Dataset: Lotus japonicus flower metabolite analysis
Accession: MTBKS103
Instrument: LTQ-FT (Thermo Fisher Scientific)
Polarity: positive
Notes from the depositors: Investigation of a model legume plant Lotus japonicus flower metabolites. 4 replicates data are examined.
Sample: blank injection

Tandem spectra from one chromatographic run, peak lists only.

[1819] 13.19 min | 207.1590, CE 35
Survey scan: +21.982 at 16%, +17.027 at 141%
dominant [over 60%]: m/z 151.1801
major [25 to 60%]: m/z 133.0583, 145.1062
trace [up to 5%]: m/z 101.1181, 134.1647, 152.1732, 165.1311, 189.0632

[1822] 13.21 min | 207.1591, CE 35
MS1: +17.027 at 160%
dominant [over 60%]: m/z 151.0799
major [25 to 60%]: m/z 89.1185, 133.1264
trace [up to 5%]: m/z 101.0693, 134.1356, 189.0561

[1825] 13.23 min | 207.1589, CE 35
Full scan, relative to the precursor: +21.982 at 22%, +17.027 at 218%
dominant [over 60%]: m/z 151.1104
major [25 to 60%]: m/z 89.0735, 133.0505, 145.1408
trace [up to 5%]: m/z 134.1032, 165.1171, 189.1989

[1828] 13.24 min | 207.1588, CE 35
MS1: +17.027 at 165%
dominant [over 60%]: m/z 151.1012
major [25 to 60%]: m/z 89.0328, 133.0768, 145.0844
trace [up to 5%]: m/z 100.9717, 134.1486, 152.1728, 165.0764, 189.1123

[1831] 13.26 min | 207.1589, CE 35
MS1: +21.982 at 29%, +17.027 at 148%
dominant [over 60%]: m/z 151.0627
major [25 to 60%]: m/z 89.1003, 145.1194
trace [up to 5%]: m/z 101.1263, 152.1504, 164.9054, 189.1456

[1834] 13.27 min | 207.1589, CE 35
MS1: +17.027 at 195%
dominant [over 60%]: m/z 151.0634
major [25 to 60%]: m/z 133.0969, 145.1185
trace [up to 5%]: m/z 152.0705, 165.0209, 189.0443

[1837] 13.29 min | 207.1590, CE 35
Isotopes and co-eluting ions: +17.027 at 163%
dominant [over 60%]: m/z 151.0478
major [25 to 60%]: m/z 133.1212, 145.1846
trace [up to 5%]: m/z 101.1145, 134.1404, 152.1547, 165.0226, 189.1744

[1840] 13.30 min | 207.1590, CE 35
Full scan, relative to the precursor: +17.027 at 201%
dominant [over 60%]: m/z 151.0535
major [25 to 60%]: m/z 133.1322
trace [up to 5%]: m/z 189.1672

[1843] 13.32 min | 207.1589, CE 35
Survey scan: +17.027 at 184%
dominant [over 60%]: m/z 151.0608
major [25 to 60%]: m/z 89.0490, 145.0717
trace [up to 5%]: m/z 134.1401, 152.1837

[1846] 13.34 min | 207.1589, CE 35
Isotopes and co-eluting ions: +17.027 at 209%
dominant [over 60%]: m/z 151.0757
major [25 to 60%]: m/z 133.1106, 145.1375
trace [up to 5%]: m/z 101.1158, 152.1948, 165.0243, 189.1097

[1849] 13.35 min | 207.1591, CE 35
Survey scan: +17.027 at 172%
dominant [over 60%]: m/z 151.0673
major [25 to 60%]: m/z 89.1065, 133.1554, 145.1284
trace [up to 5%]: m/z 152.1001, 189.0081

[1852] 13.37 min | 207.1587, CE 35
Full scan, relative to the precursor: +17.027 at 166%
dominant [over 60%]: m/z 151.1725
major [25 to 60%]: m/z 133.0803, 145.0639
minor [5 to 25%]: m/z 152.1910
trace [up to 5%]: m/z 134.0581, 189.1607

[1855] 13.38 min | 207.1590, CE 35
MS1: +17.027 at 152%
dominant [over 60%]: m/z 151.1928
major [25 to 60%]: m/z 133.0735, 145.0626
trace [up to 5%]: m/z 165.0956, 189.0695

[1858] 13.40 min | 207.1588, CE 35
dominant [over 60%]: m/z 151.0978
major [25 to 60%]: m/z 89.0643, 133.0921, 145.0583
trace [up to 5%]: m/z 101.0450, 134.1588, 152.1639, 165.0084

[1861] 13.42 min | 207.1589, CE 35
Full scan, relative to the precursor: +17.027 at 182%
dominant [over 60%]: m/z 151.0421
major [25 to 60%]: m/z 89.1160, 133.1576
trace [up to 5%]: m/z 152.0784, 165.0104, 189.1378

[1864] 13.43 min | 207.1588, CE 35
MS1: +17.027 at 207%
dominant [over 60%]: m/z 151.0297
major [25 to 60%]: m/z 89.0735, 133.0992, 145.1682
trace [up to 5%]: m/z 152.1401, 164.9402, 189.1867

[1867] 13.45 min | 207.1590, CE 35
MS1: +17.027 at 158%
dominant [over 60%]: m/z 151.0657
major [25 to 60%]: m/z 133.0915, 145.1208
trace [up to 5%]: m/z 152.0892, 189.1843

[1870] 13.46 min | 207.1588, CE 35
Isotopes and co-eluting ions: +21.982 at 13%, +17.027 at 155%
dominant [over 60%]: m/z 151.1338
major [25 to 60%]: m/z 89.0764, 133.1175, 145.1069
trace [up to 5%]: m/z 101.1168, 134.0816, 152.1147

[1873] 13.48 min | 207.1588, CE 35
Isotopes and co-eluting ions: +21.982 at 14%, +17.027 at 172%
dominant [over 60%]: m/z 151.1272
major [25 to 60%]: m/z 89.0538, 133.1587, 145.0980
trace [up to 5%]: m/z 101.0928, 134.1278, 152.1905, 165.1433, 189.0801

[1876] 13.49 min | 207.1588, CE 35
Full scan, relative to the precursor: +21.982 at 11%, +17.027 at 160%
dominant [over 60%]: m/z 151.1096
major [25 to 60%]: m/z 133.0766, 145.0358
trace [up to 5%]: m/z 152.0965, 189.1190

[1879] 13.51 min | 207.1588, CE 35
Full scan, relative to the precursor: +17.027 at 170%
dominant [over 60%]: m/z 151.1534
major [25 to 60%]: m/z 89.0885, 133.0683, 145.0916
trace [up to 5%]: m/z 101.0608, 152.1786, 189.0713

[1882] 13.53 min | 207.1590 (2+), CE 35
dominant [over 60%]: m/z 151.1694
major [25 to 60%]: m/z 89.0984, 133.0760, 145.0755
trace [up to 5%]: m/z 101.1186, 152.0927, 189.0406

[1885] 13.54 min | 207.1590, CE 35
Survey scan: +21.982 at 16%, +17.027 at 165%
dominant [over 60%]: m/z 151.1442
major [25 to 60%]: m/z 89.1092, 133.1049, 145.0983
trace [up to 5%]: m/z 146.1628, 152.1147

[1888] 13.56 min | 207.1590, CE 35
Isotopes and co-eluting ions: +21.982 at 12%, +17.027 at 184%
dominant [over 60%]: m/z 151.0464
major [25 to 60%]: m/z 89.0607, 145.1557
trace [up to 5%]: m/z 152.1443, 189.1228

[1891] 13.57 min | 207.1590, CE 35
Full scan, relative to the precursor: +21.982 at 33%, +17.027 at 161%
dominant [over 60%]: m/z 151.0502
major [25 to 60%]: m/z 133.1097, 145.1600
trace [up to 5%]: m/z 101.1192, 146.1449, 152.1554, 165.0241, 188.9773

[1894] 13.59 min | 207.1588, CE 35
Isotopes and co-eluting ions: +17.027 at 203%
dominant [over 60%]: m/z 151.0771
major [25 to 60%]: m/z 133.1109, 145.1107
trace [up to 5%]: m/z 152.1633, 189.0936

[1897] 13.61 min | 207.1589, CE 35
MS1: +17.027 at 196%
dominant [over 60%]: m/z 151.0854
major [25 to 60%]: m/z 133.1051, 145.1629
trace [up to 5%]: m/z 165.0833

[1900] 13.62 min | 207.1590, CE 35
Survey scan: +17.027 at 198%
dominant [over 60%]: m/z 151.1448
major [25 to 60%]: m/z 133.1741, 145.1872
trace [up to 5%]: m/z 152.1577, 164.9719, 189.1651

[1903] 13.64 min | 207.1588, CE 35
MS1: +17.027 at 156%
dominant [over 60%]: m/z 151.1198
major [25 to 60%]: m/z 133.0807, 145.0794
trace [up to 5%]: m/z 101.0561, 152.1893, 165.0716, 189.1327

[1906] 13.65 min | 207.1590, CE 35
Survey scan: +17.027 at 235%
dominant [over 60%]: m/z 151.1246
major [25 to 60%]: m/z 133.1131, 145.1809
trace [up to 5%]: m/z 134.1538, 152.1441, 164.9566, 189.1143

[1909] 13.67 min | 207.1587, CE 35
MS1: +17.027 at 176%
dominant [over 60%]: m/z 151.0639
major [25 to 60%]: m/z 89.0749, 133.1634, 145.0724
trace [up to 5%]: m/z 152.1768, 189.0981

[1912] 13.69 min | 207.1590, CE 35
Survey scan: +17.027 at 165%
dominant [over 60%]: m/z 151.0998
major [25 to 60%]: m/z 89.0833, 133.0704, 145.0868
trace [up to 5%]: m/z 134.1536, 152.1981, 165.0615, 189.0793

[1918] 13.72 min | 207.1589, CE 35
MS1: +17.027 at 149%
dominant [over 60%]: m/z 151.0470
major [25 to 60%]: m/z 89.0625, 145.1345
trace [up to 5%]: m/z 100.9983, 134.1577, 152.1014, 164.9900, 189.1982

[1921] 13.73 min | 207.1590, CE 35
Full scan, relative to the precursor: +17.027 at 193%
dominant [over 60%]: m/z 151.1028
major [25 to 60%]: m/z 89.0988, 133.0720, 145.0957
trace [up to 5%]: m/z 152.1954

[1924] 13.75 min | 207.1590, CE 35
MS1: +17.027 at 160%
dominant [over 60%]: m/z 151.0566
major [25 to 60%]: m/z 133.1225, 145.1124
trace [up to 5%]: m/z 101.0742, 152.1808

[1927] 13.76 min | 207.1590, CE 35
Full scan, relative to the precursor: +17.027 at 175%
dominant [over 60%]: m/z 151.1327
major [25 to 60%]: m/z 133.1575, 145.1727
trace [up to 5%]: m/z 134.1777, 152.1324, 189.0681

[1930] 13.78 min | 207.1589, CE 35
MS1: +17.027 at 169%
dominant [over 60%]: m/z 151.1839
major [25 to 60%]: m/z 89.0772, 133.1688, 145.0515
trace [up to 5%]: m/z 152.1939, 189.1017

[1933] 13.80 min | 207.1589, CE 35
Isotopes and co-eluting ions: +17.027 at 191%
dominant [over 60%]: m/z 151.0788
major [25 to 60%]: m/z 89.1053, 133.1656, 145.0862
trace [up to 5%]: m/z 101.0586, 152.1741, 165.0633, 189.0676

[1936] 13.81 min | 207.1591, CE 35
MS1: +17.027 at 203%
dominant [over 60%]: m/z 151.0798
major [25 to 60%]: m/z 133.0740, 145.1782
trace [up to 5%]: m/z 152.1045, 164.9704, 189.0404

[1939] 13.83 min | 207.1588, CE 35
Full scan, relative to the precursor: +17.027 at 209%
dominant [over 60%]: m/z 151.0767
major [25 to 60%]: m/z 89.0930, 133.0887, 145.0932
trace [up to 5%]: m/z 152.1929, 189.0657

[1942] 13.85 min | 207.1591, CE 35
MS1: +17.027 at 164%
dominant [over 60%]: m/z 151.0871
major [25 to 60%]: m/z 89.0954, 133.0689, 145.0907
trace [up to 5%]: m/z 107.0721, 152.1953, 188.9602

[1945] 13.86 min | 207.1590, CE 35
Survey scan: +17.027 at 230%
dominant [over 60%]: m/z 151.1198
major [25 to 60%]: m/z 133.0908, 145.0830
trace [up to 5%]: m/z 101.1158, 134.0346, 146.1891, 152.1251, 165.1012

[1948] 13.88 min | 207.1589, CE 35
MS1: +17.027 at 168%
dominant [over 60%]: m/z 151.0794
major [25 to 60%]: m/z 145.0945
trace [up to 5%]: m/z 101.1375, 152.1753, 165.0132, 189.0635

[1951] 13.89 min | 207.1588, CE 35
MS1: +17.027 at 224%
dominant [over 60%]: m/z 151.1058
major [25 to 60%]: m/z 133.0826, 145.0857
trace [up to 5%]: m/z 101.0282, 134.0874, 146.0026, 165.0060, 189.0397

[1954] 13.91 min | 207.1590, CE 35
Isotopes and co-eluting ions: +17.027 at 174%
dominant [over 60%]: m/z 151.1651
major [25 to 60%]: m/z 89.0906, 133.0766, 145.0810
trace [up to 5%]: m/z 189.0507

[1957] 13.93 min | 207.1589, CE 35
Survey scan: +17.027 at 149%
dominant [over 60%]: m/z 151.0758
major [25 to 60%]: m/z 89.0827, 133.1231, 145.1661
trace [up to 5%]: m/z 134.1394, 152.1937, 165.0579, 189.1831

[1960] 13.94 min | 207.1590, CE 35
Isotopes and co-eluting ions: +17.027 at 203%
dominant [over 60%]: m/z 151.0986
major [25 to 60%]: m/z 133.0727, 145.1689
trace [up to 5%]: m/z 152.1382, 189.0674

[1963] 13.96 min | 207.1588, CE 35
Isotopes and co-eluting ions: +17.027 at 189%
dominant [over 60%]: m/z 151.1812
major [25 to 60%]: m/z 89.0918, 133.1464, 145.0766
trace [up to 5%]: m/z 101.1192, 152.1672, 165.1230, 189.0119

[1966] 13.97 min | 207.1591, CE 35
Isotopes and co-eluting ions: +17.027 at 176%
dominant [over 60%]: m/z 151.1050
major [25 to 60%]: m/z 89.0855, 133.1349, 145.0912
trace [up to 5%]: m/z 134.1589, 152.1876, 165.0871, 189.1182

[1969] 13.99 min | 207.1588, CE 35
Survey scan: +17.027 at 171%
dominant [over 60%]: m/z 151.0901
major [25 to 60%]: m/z 133.1042, 145.1262
trace [up to 5%]: m/z 134.1482, 152.1030, 189.1561

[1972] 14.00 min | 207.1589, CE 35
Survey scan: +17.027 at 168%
dominant [over 60%]: m/z 151.0798
major [25 to 60%]: m/z 133.1015, 145.0993
trace [up to 5%]: m/z 152.1457, 165.0156, 189.1781

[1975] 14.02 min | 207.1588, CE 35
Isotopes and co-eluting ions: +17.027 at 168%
dominant [over 60%]: m/z 151.1352
major [25 to 60%]: m/z 133.1068, 145.1861
trace [up to 5%]: m/z 101.1171, 152.1659, 165.0508, 188.9844

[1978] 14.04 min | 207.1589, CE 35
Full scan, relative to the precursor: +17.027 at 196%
dominant [over 60%]: m/z 151.0925
major [25 to 60%]: m/z 89.1254, 133.1148, 145.1261
trace [up to 5%]: m/z 152.1904, 164.9545, 189.0316

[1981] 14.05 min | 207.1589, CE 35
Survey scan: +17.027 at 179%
dominant [over 60%]: m/z 151.0929
major [25 to 60%]: m/z 89.1022, 133.0941, 145.1492
trace [up to 5%]: m/z 101.1391, 152.1569, 189.0903

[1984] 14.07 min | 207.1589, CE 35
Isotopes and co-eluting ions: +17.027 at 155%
dominant [over 60%]: m/z 151.1460
major [25 to 60%]: m/z 89.1049, 133.1048
trace [up to 5%]: m/z 101.0944, 189.1805

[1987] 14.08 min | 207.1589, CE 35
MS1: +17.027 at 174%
dominant [over 60%]: m/z 151.0719
major [25 to 60%]: m/z 133.0793, 145.1293
trace [up to 5%]: m/z 101.1168, 107.1391, 152.1330, 164.9615

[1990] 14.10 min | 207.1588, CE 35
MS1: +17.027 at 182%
dominant [over 60%]: m/z 151.1164
major [25 to 60%]: m/z 133.1028, 145.0917
trace [up to 5%]: m/z 152.1875, 165.0978, 189.0471

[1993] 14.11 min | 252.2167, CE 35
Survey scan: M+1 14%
dominant [over 60%]: m/z 207.0900
minor [5 to 25%]: m/z 208.1020

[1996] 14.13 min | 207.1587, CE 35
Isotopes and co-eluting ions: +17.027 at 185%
dominant [over 60%]: m/z 151.0849
major [25 to 60%]: m/z 89.0827, 133.0728, 145.0782
trace [up to 5%]: m/z 134.0361, 146.1606, 164.8904, 189.2306

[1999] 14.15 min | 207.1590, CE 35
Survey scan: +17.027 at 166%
dominant [over 60%]: m/z 151.0192
major [25 to 60%]: m/z 89.1055, 145.1281
trace [up to 5%]: m/z 152.1083, 164.9595, 189.0851

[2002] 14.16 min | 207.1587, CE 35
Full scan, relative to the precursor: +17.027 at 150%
dominant [over 60%]: m/z 151.0887
major [25 to 60%]: m/z 133.0794, 145.0974
trace [up to 5%]: m/z 107.0892, 152.1697, 164.8892, 188.9921

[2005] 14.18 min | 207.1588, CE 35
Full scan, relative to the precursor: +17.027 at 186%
dominant [over 60%]: m/z 151.0691
major [25 to 60%]: m/z 89.0969, 133.0839, 145.1602
trace [up to 5%]: m/z 152.0627, 164.9754, 189.1360

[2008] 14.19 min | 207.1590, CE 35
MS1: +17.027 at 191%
dominant [over 60%]: m/z 151.0587
major [25 to 60%]: m/z 89.0773, 133.1042, 145.0964
trace [up to 5%]: m/z 101.0795, 152.1242, 164.9513, 189.1192

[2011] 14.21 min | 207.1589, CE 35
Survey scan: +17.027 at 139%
dominant [over 60%]: m/z 151.0741
major [25 to 60%]: m/z 89.0991, 145.0939
trace [up to 5%]: m/z 101.1181, 189.2431

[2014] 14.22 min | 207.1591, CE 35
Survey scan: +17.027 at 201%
dominant [over 60%]: m/z 151.1136
major [25 to 60%]: m/z 89.0799, 133.0511, 145.1492
trace [up to 5%]: m/z 152.1355, 165.1072, 189.0536

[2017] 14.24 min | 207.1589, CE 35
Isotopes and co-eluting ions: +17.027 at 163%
dominant [over 60%]: m/z 151.0757
major [25 to 60%]: m/z 89.0900, 145.1381
trace [up to 5%]: m/z 152.1630, 164.9902

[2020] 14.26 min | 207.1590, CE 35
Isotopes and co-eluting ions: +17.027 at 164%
dominant [over 60%]: m/z 151.0924
major [25 to 60%]: m/z 89.0775, 133.1073, 145.0923
trace [up to 5%]: m/z 101.0702, 134.1465, 152.1817, 165.0548, 189.1161

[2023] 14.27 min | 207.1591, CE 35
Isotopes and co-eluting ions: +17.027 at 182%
dominant [over 60%]: m/z 133.0686
major [25 to 60%]: m/z 89.0738, 145.0870
minor [5 to 25%]: m/z 152.1746
trace [up to 5%]: m/z 101.1044, 134.1707, 163.1232, 165.0549, 189.1366

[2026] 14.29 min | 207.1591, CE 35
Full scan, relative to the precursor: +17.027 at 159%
dominant [over 60%]: m/z 151.0924
major [25 to 60%]: m/z 89.0851, 133.1214, 145.0813
trace [up to 5%]: m/z 152.1827, 189.0476

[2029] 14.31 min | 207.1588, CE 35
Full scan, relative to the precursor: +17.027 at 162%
dominant [over 60%]: m/z 151.0945
major [25 to 60%]: m/z 133.0514, 145.0783
trace [up to 5%]: m/z 165.0439, 189.0252

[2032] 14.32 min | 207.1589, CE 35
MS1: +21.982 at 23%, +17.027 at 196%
dominant [over 60%]: m/z 151.0955
major [25 to 60%]: m/z 133.1008, 145.0900
trace [up to 5%]: m/z 134.1643, 146.0965, 165.1602, 189.1107

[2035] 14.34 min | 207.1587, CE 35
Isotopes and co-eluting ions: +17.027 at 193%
dominant [over 60%]: m/z 151.1515
major [25 to 60%]: m/z 89.1020, 145.1622
trace [up to 5%]: m/z 101.0506, 152.1898, 189.1702

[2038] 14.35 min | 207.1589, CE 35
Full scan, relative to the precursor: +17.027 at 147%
dominant [over 60%]: m/z 151.1169
major [25 to 60%]: m/z 133.1043, 145.1310
trace [up to 5%]: m/z 101.0891, 152.1853, 189.0754

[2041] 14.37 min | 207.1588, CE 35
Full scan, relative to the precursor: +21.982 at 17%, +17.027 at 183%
dominant [over 60%]: m/z 151.0823
major [25 to 60%]: m/z 89.0850, 133.0465, 145.1283
trace [up to 5%]: m/z 152.1645, 189.0882
